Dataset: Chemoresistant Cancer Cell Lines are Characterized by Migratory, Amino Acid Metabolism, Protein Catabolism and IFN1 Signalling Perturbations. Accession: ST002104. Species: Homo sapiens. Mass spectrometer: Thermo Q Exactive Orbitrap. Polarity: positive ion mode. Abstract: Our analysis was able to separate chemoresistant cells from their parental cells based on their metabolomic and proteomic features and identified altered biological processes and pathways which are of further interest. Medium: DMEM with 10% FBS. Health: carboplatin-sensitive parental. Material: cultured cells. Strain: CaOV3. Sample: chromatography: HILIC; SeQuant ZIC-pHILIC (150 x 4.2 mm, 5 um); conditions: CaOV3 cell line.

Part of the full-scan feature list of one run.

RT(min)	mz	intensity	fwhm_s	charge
15.32	318.773	4.9e6	27	-
15.32	376.732	3.9e6	29	-
15.32	260.815	2.4e6	27	-
15.32	550.609	2.2e6	20	-
15.32	768.536	1.5e6	26	-
15.33	93.057	1.9e6	5	-
15.33	768.610	1.5e6	24	-
15.35	94.065	3.8e6	5	-
15.35	142.901	3.7e6	28	-
15.35	133.076	1.3e6	5	-
15.35	151.087	1.2e6	5	-
15.35	758.699	1.1e6	22	-
15.39	772.531	3.0e6	27	-
15.39	761.658	2.6e6	22	-
15.39	774.528	2.5e6	27	-
15.39	123.972	1.5e6	25	-
15.41	434.691	4.6e6	29	-
15.41	121.975	4.4e6	29	-
15.41	179.933	2.1e6	27	-
15.41	771.569	2.0e6	23	-
15.42	370.741	6.0e6	29	-
15.42	755.668	4.6e6	23	-
15.44	762.620	4.7e6	24	-
15.44	760.623	4.0e6	23	-
15.44	769.573	3.1e6	25	-
15.44	770.534	2.7e6	26	-
15.44	748.714	2.4e6	23	-
15.44	777.486	2.1e6	27	-
15.44	775.489	1.8e6	27	-
15.44	436.688	1.4e6	29	-
15.45	767.576	3.9e6	25	-
15.45	765.579	3.3e6	25	-
15.45	758.625	2.1e6	24	-
15.45	779.483	1.7e6	27	-
15.45	776.525	1.5e6	26	-
15.47	766.614	2.2e6	23	-
15.47	199.991	2.0e6	10	-
15.47	192.962	1.5e6	27	-
15.47	202.856	1.2e6	27	-
15.48	754.707	4.2e6	23	-
15.48	764.617	3.7e6	25	-
15.48	257.949	2.4e6	9	-
15.48	178.009	2.3e6	9	-
15.48	763.580	1.8e6	25	-
15.48	181.930	1.5e6	26	-
15.48	763.654	1.2e6	23	-
15.48	315.908	1.1e6	7	-
15.48	248.988	1.0e6	24	-
15.48	260.027	1.0e6	12	-
15.50	135.003	4.8e6	28	-
15.50	134.045	1.6e6	10	-
15.50	191.029	1.5e6	32	-
15.50	235.968	1.3e6	9	-
15.50	216.063	9.4e5	17	-
15.51	191.910	1.7e6	26	-
15.51	177.025	1.6e6	11	-
15.51	155.043	1.1e6	10	-
15.53	752.709	5.2e6	23	-
15.53	133.061	1.8e6	13	-
15.54	750.712	4.5e6	23	-
15.54	759.662	4.4e6	23	-
15.54	745.758	4.1e6	22	-
15.54	743.760	2.3e6	22	-
15.54	753.669	2.3e6	22	-
15.54	193.907	1.8e6	23	-
15.56	757.665	5.4e6	23	-
15.56	747.755	4.7e6	23	-
15.56	742.799	4.2e6	21	-
15.56	749.751	4.1e6	23	-
15.56	740.802	3.7e6	22	-
15.56	744.797	3.6e6	22	-
15.56	751.747	2.3e6	23	-
15.56	746.793	2.1e6	22	-
15.56	733.849	1.5e6	15	-
15.56	741.837	1.4e6	21	-
15.56	753.743	1.0e6	22	-
15.57	756.703	2.6e6	23	-
15.57	738.805	1.9e6	22	-
15.59	737.844	3.1e6	21	-
15.59	739.842	2.6e6	22	-
15.59	732.888	2.0e6	16	-
15.59	734.886	1.7e6	15	-
15.60	725.935	1.1e6	11	-
15.62	735.847	2.6e6	22	-
15.62	730.891	1.7e6	14	-
15.62	727.932	1.1e6	12	-
15.62	729.931	9.8e5	13	-
15.64	321.103	9.7e5	10	-
15.68	220.191	1.6e6	16	-
15.68	299.121	1.4e6	10	-
15.68	185.154	1.4e6	61	-
15.68	225.146	9.8e5	27	-
15.68	203.164	9.7e5	13	-
15.71	294.816	2.8e6	6	-
15.71	354.772	1.8e6	6	-
15.71	345.858	1.5e6	6	-
15.71	412.730	1.4e6	6	-
15.71	338.077	1.3e6	11	-
15.71	420.744	1.2e6	6	-
15.71	398.761	1.2e6	6	-
15.71	352.775	1.1e6	7	-
15.71	356.769	9.8e5	6	-
15.73	236.858	5.7e6	6	-
15.73	238.855	5.6e6	6	-
15.73	302.829	4.4e6	6	-
15.73	304.826	3.9e6	6	-
15.73	296.813	3.3e6	7	-
15.73	285.903	2.4e6	6	-
15.73	298.810	1.9e6	6	-
15.73	240.852	1.8e6	6	-
15.73	287.900	1.6e6	7	-
15.73	362.785	1.5e6	6	-
15.73	424.785	1.3e6	5	-
15.73	343.862	1.3e6	6	-
15.73	306.823	1.3e6	6	-
15.73	282.845	1.2e6	5	-
15.73	360.788	1.2e6	6	-
15.73	403.817	1.1e6	5	-
15.73	364.830	1.1e6	5	-
15.73	364.782	9.4e5	5	-
15.74	244.871	5.2e6	6	-
15.74	203.053	4.5e6	43	-
15.74	246.868	3.7e6	5	-
15.74	227.945	3.7e6	7	-
15.74	306.871	1.3e6	5	-
15.74	450.810	1.1e6	5	-
15.74	344.818	1.0e6	5	-
15.74	448.813	1.0e6	5	-
15.74	408.793	9.4e5	5	-
15.74	388.809	9.3e5	5	-
15.76	701.493	6.9e6	38	1
15.76	249.157	3.8e6	33	1
15.76	284.863	3.6e6	5	-
15.76	198.085	3.6e6	11	-
15.76	188.909	2.8e6	6	-
15.76	350.835	2.5e6	5	1
15.76	395.215	2.3e6	36	-
15.76	286.860	2.3e6	5	-
15.76	328.853	2.1e6	5	-
15.76	474.836	1.6e6	5	-
15.76	248.913	1.4e6	6	-
15.76	330.850	1.4e6	5	-
15.76	229.942	1.3e6	7	-
15.76	390.854	1.2e6	5	-
15.76	140.043	1.1e6	8	-
15.76	390.828	1.1e6	4	-
15.76	232.954	1.0e6	7	-
15.76	235.921	9.7e5	5	-
15.76	412.836	9.5e5	5	-
15.77	292.876	6.6e6	6	1
15.77	270.895	4.3e6	7	-
15.77	120.003	3.7e6	11	-
15.77	362.241	3.2e6	11	2
15.77	228.902	2.9e6	6	-
15.77	354.877	2.8e6	6	-
15.77	500.860	2.2e6	6	-
15.77	332.869	2.0e6	5	-
15.77	267.938	1.9e6	6	-
15.77	332.895	1.9e6	6	-
15.77	184.980	1.8e6	9	-
15.77	326.127	1.5e6	10	-
15.77	177.962	1.5e6	8	-
15.77	438.860	1.5e6	6	-
15.77	272.891	1.4e6	5	-
15.77	398.840	1.4e6	6	-
15.77	341.885	1.4e6	5	-
15.77	376.859	1.3e6	6	-
15.77	416.877	1.2e6	5	-
15.77	522.842	1.1e6	6	-
15.77	275.913	1.0e6	5	-
15.79	476.329	4.4e6	46	2
15.79	156.985	3.5e6	21	-
15.79	283.926	2.1e6	6	-
15.79	207.973	1.9e6	9	-
15.79	323.919	1.7e6	6	-
15.79	217.955	1.4e6	5	-
15.79	367.908	1.3e6	6	-
15.79	513.892	1.3e6	5	-
15.79	213.011	1.2e6	30	-
15.79	333.909	1.2e6	7	-
15.79	584.842	1.2e6	5	-
15.79	389.890	1.1e6	6	-
15.82	539.916	2.8e6	12	-
15.82	315.943	2.2e6	12	-
15.82	313.937	1.5e6	10	-
15.82	240.967	1.2e6	18	-
15.82	306.993	1.2e6	8	-
15.82	561.897	1.2e6	12	-
15.82	589.897	1.0e6	8	-
15.82	346.931	9.9e5	17	-
15.83	265.960	4.9e6	11	-
15.83	275.950	4.8e6	12	-
15.83	274.936	4.1e6	24	-
15.83	225.968	3.3e6	10	-
15.83	393.932	2.9e6	11	-
15.83	399.145	1.9e6	16	-
15.83	371.924	1.8e6	12	-
15.83	359.933	1.7e6	11	-
15.83	323.181	1.7e6	12	-
15.83	623.897	1.5e6	9	-
15.83	322.981	1.4e6	8	-
15.83	477.916	1.4e6	9	-
15.83	119.058	1.3e6	11	-
15.83	707.879	1.2e6	10	1
15.83	337.951	1.1e6	10	-
15.83	316.982	9.9e5	10	-
15.85	106.972	5.4e6	28	-
15.85	161.129	2.6e6	16	-
15.85	381.915	2.0e6	12	-
15.85	178.059	2.0e6	37	-
15.85	199.044	1.8e6	11	-
15.85	455.933	1.5e6	10	-
15.85	267.000	1.5e6	9	-
15.85	143.049	1.4e6	15	-
15.85	372.964	1.3e6	9	-
15.85	128.970	1.2e6	14	-
15.85	128.940	1.1e6	4	-
15.85	130.958	1.1e6	27	-
15.85	415.914	1.0e6	10	-
15.86	212.936	4.9e6	25	-
15.86	309.950	2.7e6	11	-
15.86	352.992	2.4e6	8	-
15.86	129.957	2.1e6	26	-
15.86	437.896	1.7e6	9	-
15.86	247.028	1.5e6	10	-
15.86	582.958	1.2e6	10	-
15.86	436.975	1.2e6	9	-
15.88	331.932	6.1e6	11	1
15.88	110.071	3.8e6	64	-
15.88	190.006	3.2e6	12	-
15.88	297.010	3.0e6	9	-
15.88	317.978	2.4e6	12	-
15.88	318.993	1.5e6	9	-
15.88	498.975	1.1e6	7	-
15.88	208.939	1.1e6	24	-
15.88	402.975	1.1e6	9	-
15.88	157.074	9.9e5	61	-
15.88	269.010	9.6e5	9	-
15.89	277.038	3.1e6	9	-
15.89	401.961	2.0e6	13	-
15.89	569.926	1.8e6	14	-
15.89	299.020	1.3e6	10	-
15.91	339.961	3.9e6	14	-
15.91	295.971	3.3e6	13	-
15.91	361.942	3.1e6	14	-
15.91	383.003	1.4e6	8	-
15.91	591.907	9.4e5	16	-
15.92	88.039	1.5e6	11	-
15.92	485.944	1.3e6	14	-
15.92	466.214	9.4e5	14	-
15.94	423.943	2.2e6	14	-
15.94	277.960	1.3e6	12	-
15.94	653.907	1.1e6	14	-
15.94	152.949	1.1e6	19	-
15.94	737.888	1.0e6	13	-
15.94	507.926	9.6e5	13	-
15.96	231.098	1.6e6	13	-
15.97	442.901	2.3e6	24	-
15.97	297.971	2.0e6	13	-
15.97	363.943	1.1e6	12	-
15.99	526.884	5.1e6	24	1
15.99	340.882	4.5e6	25	-
15.99	235.997	4.4e6	14	-
15.99	444.972	1.7e6	12	1
15.99	446.846	1.3e6	14	-
15.99	424.864	1.1e6	14	-
16.00	380.900	6.7e6	25	-
16.00	257.978	3.1e6	17	-
16.00	402.882	2.8e6	23	-
16.00	632.847	1.8e6	13	-
16.00	466.953	1.1e6	12	-
16.00	316.955	1.0e6	19	-
16.00	147.031	9.6e5	20	-
16.02	358.918	4.3e6	25	-
16.02	252.928	3.7e6	26	-
16.02	464.883	2.7e6	24	-
16.02	178.086	2.0e6	93	-
16.02	694.847	1.7e6	16	-
16.02	778.829	1.0e6	13	-
16.03	324.129	3.7e6	11	1
16.03	346.111	2.5e6	12	1
16.03	380.875	2.2e6	22	-
16.03	716.829	1.3e6	16	-
16.03	294.973	1.1e6	15	-
16.03	128.961	9.4e5	26	-
16.05	318.900	7.2e6	25	-
16.05	548.866	2.4e6	22	-
16.05	610.865	2.1e6	24	-
16.05	330.073	1.9e6	38	-
16.05	486.867	1.6e6	23	-
16.05	230.186	1.3e6	22	-
16.08	132.077	2.4e6	40	-
16.08	133.105	1.1e6	67	-
16.09	641.299	2.4e6	16	1
16.09	360.150	1.3e6	18	-
16.11	365.105	3.0e6	31	1
16.14	146.165	2.1e6	181	-
16.14	276.728	1.1e6	26	-
16.15	353.130	1.9e6	13	1
16.17	331.148	5.9e6	16	1
16.17	367.135	9.6e5	11	-
16.18	90.055	1.0e6	72	-
16.21	102.055	1.1e6	30	-
16.23	250.892	2.2e6	16	-
16.23	335.074	1.3e6	12	-
16.23	309.095	1.2e6	49	-
16.24	202.069	5.1e6	34	1
16.24	471.182	9.8e5	11	-
16.26	184.920	3.2e6	17	-
16.26	470.144	1.2e6	47	-
16.27	120.066	4.6e6	61	-
16.27	407.110	2.1e6	11	-
16.29	385.128	4.3e6	15	1
16.29	164.074	3.7e6	17	-
16.29	823.427	1.2e6	15	3
16.29	146.926	1.0e6	26	-
16.31	164.930	3.9e6	8	-
16.31	186.912	1.6e6	8	-
16.32	617.697	1.1e6	25	-
16.32	706.511	1.1e6	9	-
16.34	142.948	6.4e6	8	-
16.34	354.077	3.7e6	12	-
16.34	376.059	1.3e6	12	-
16.35	706.226	2.5e6	12	-
16.35	617.823	2.4e6	16	2
16.35	705.940	2.4e6	5	-
16.35	190.993	1.7e6	9	-
16.35	823.595	1.6e6	14	2
16.37	218.043	4.8e6	16	-
16.37	617.948	3.4e6	17	2
16.37	180.087	3.3e6	23	-
16.37	706.368	2.1e6	11	-
16.37	706.082	2.1e6	19	-
16.37	162.076	1.7e6	35	-
16.37	318.130	1.7e6	54	-
16.37	543.184	1.6e6	11	1
16.37	175.083	1.0e6	12	-
16.38	180.904	2.6e6	15	-
16.38	292.103	2.3e6	10	-
16.38	258.110	1.3e6	39	-
16.40	158.922	2.4e6	18	-
16.40	309.129	1.8e6	46	-
16.40	195.106	1.7e6	31	-
16.40	128.071	1.1e6	55	-
16.40	705.796	1.0e6	10	-
16.41	320.218	2.8e6	32	1
16.41	370.051	2.6e6	11	-
16.41	194.033	2.1e6	15	-
16.41	841.951	1.2e6	11	-
16.41	116.071	1.1e6	75	-
16.41	712.078	9.9e5	8	-
16.43	351.187	6.0e6	14	1
16.43	214.091	3.0e6	30	-
16.43	618.198	2.3e6	13	-
16.44	618.073	2.6e6	20	-
16.46	222.029	5.9e6	28	-
16.46	276.156	3.0e6	11	1
16.46	219.027	3.0e6	22	-
16.46	318.080	1.7e6	11	-
16.46	308.218	1.7e6	161	-
16.47	327.597	5.4e6	13	2
16.47	196.878	2.1e6	16	-
16.47	386.025	9.8e5	11	-
16.49	823.929	1.0e6	15	-
16.50	144.970	9.7e5	52	-
16.52	296.098	5.5e6	13	1
16.52	200.894	2.4e6	17	-
16.53	453.846	1.4e6	37	-
16.55	334.053	4.0e6	12	1
16.55	841.867	1.4e6	4	-
16.55	282.840	1.4e6	19	-
16.55	353.119	1.3e6	14	-
16.59	842.033	9.8e5	5	-
16.61	841.955	1.1e6	5	-
16.62	162.900	2.8e6	36	-
16.62	170.093	2.3e6	85	-
16.65	194.967	1.8e6	10	-
16.65	259.025	9.7e5	23	-
16.67	346.047	1.1e6	84	-
16.68	210.941	6.2e6	10	1
16.68	174.896	2.7e6	30	-
16.68	288.889	9.4e5	11	-
16.70	216.868	3.7e6	43	-
16.70	232.923	1.4e6	12	-
16.72	248.897	3.2e6	12	-
16.72	642.974	2.6e6	15	-
16.72	304.863	1.2e6	9	-
16.73	605.019	4.4e6	14	1
16.73	212.852	2.2e6	41	-
16.75	405.009	1.3e6	15	-
16.75	232.141	9.6e5	14	-
16.75	422.036	9.5e5	14	-
16.76	584.089	4.8e6	15	1
16.76	291.130	1.4e6	11	-
16.76	422.814	1.2e6	33	-
16.76	300.811	1.1e6	27	-
16.78	841.784	9.6e5	7	-
16.79	680.929	1.6e6	13	-
16.79	522.771	1.2e6	47	-
16.81	260.858	1.8e6	43	-
